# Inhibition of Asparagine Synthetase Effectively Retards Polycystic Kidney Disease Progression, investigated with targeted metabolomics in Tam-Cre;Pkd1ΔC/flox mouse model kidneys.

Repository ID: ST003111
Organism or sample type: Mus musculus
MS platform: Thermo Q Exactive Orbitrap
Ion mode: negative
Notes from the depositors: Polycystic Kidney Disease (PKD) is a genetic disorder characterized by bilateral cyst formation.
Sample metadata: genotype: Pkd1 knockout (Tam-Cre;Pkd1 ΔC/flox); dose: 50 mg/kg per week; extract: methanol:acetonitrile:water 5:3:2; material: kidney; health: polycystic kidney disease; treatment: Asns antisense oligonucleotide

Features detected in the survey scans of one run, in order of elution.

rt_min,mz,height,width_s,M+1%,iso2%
1.84,363.060,1.2e5,2,-,-
1.84,239.084,1.1e5,6,-,-
1.84,346.169,1.1e5,1,-,-
1.84,377.076,8.9e4,4,-,-
1.84,393.213,8.6e4,1,-,-
1.84,199.098,6.0e4,7,-,-
1.84,661.276,5.8e4,1,-,-
1.84,319.140,5.7e4,4,-,-
1.84,413.218,5.2e4,2,-,-
1.84,249.153,4.1e5,1,-,-
1.84,121.030,3.2e5,4,-,-
1.84,340.002,2.1e5,4,-,-
1.84,377.022,1.7e5,4,21,-
1.84,362.970,1.4e5,1,-,-
1.84,101.024,1.4e5,61,-,-
1.84,318.980,1.4e5,1,-,-
1.84,257.103,9.8e4,5,-,-
1.84,367.032,9.1e4,4,-,-
1.84,416.980,8.2e4,4,-,-
1.84,261.153,5.6e4,2,-,-
1.85,117.929,6.1e5,4,12,-
1.85,301.096,5.9e5,6,-,-
1.85,449.150,3.4e5,2,24,-
1.85,415.234,3.4e5,2,23,-
1.85,300.043,3.1e5,3,-,-
1.85,305.033,2.0e5,6,-,-
1.85,353.032,1.8e5,4,-,-
1.85,501.665,1.4e5,2,-,-
1.85,325.148,1.2e5,2,-,-
1.85,434.991,8.7e4,4,-,-
1.85,313.148,7.2e4,1,-,-
1.85,122.025,7.0e4,5,-,-
1.85,342.000,6.5e4,3,-,-
1.85,305.179,5.6e4,5,-,-
1.85,389.218,5.3e4,4,-,-
1.85,300.102,6.8e5,6,27,-
1.85,221.067,6.6e5,5,-,-
1.85,357.155,6.5e5,2,18,-
1.85,343.140,5.4e5,2,18,-
1.85,514.673,1.7e5,1,50,-
1.85,115.040,1.6e5,26,-,-
1.85,159.939,1.4e5,12,-,-
1.85,283.111,1.3e5,1,-,-
1.85,333.111,1.2e5,1,-,-
1.85,625.309,9.6e4,2,-,-
1.85,146.966,8.1e4,4,-,-
1.85,359.135,7.9e4,2,-,-
1.85,373.150,7.2e4,2,-,-
1.85,381.048,6.9e4,3,-,-
1.85,467.228,5.7e4,2,-,-
1.86,286.083,5.7e5,5,20,-
1.86,313.129,2.2e5,2,17,-
1.86,276.054,1.7e5,5,-,-
1.86,317.161,1.4e5,4,-,-
1.86,357.014,8.2e4,5,-,-
1.86,256.846,5.3e4,4,-,-
1.86,201.906,5.2e4,4,-,-
1.86,301.159,3.3e5,1,-,-
1.86,345.050,2.1e5,8,-,-
1.86,321.081,1.2e5,5,-,-
1.86,513.255,9.8e4,2,-,-
1.86,307.065,9.5e4,4,-,-
1.86,341.000,8.4e4,5,-,-
1.86,333.156,7.8e4,5,-,-
1.86,251.113,5.4e4,5,-,-
1.87,106.041,2.9e5,1,-,-
1.87,553.338,2.7e5,1,44,-
1.87,267.073,1.7e5,5,-,-
1.87,326.122,1.2e5,2,-,-
1.87,261.026,9.1e4,5,-,-
1.87,337.009,5.6e4,5,-,-
1.87,302.073,5.8e5,5,-,-
1.87,412.967,2.8e5,1,-,-
1.87,327.164,1.8e5,1,-,-
1.87,368.977,1.5e5,1,-,-
1.87,444.142,1.4e5,5,-,-
1.87,321.156,1.1e5,2,-,-
1.87,330.175,1.0e5,1,-,-
1.87,573.292,6.6e4,2,-,-
1.87,222.070,6.2e4,5,-,-
1.87,303.073,5.5e4,6,-,-
1.87,303.181,5.3e4,3,-,-
1.87,332.190,5.2e4,2,-,-
1.88,237.117,2.1e5,1,-,-
1.88,445.138,1.2e5,4,-,-
1.88,230.122,1.1e5,2,-,-
1.88,135.045,1.1e5,2,-,-
1.88,222.067,7.2e4,5,-,-
1.88,159.066,6.5e4,8,-,-
1.88,99.008,6.1e4,3,-,-
1.88,231.087,5.8e4,7,-,-
1.88,85.030,5.5e4,21,-,-
1.88,335.226,5.4e4,2,-,-
1.88,121.030,4.9e5,2,11,-
1.88,436.283,2.2e5,5,24,-
1.88,99.045,1.1e5,6,-,-
1.88,143.071,9.9e4,11,-,-
1.88,355.195,8.3e4,2,-,-
1.88,343.158,8.1e4,2,-,-
1.88,223.064,6.2e4,4,-,-
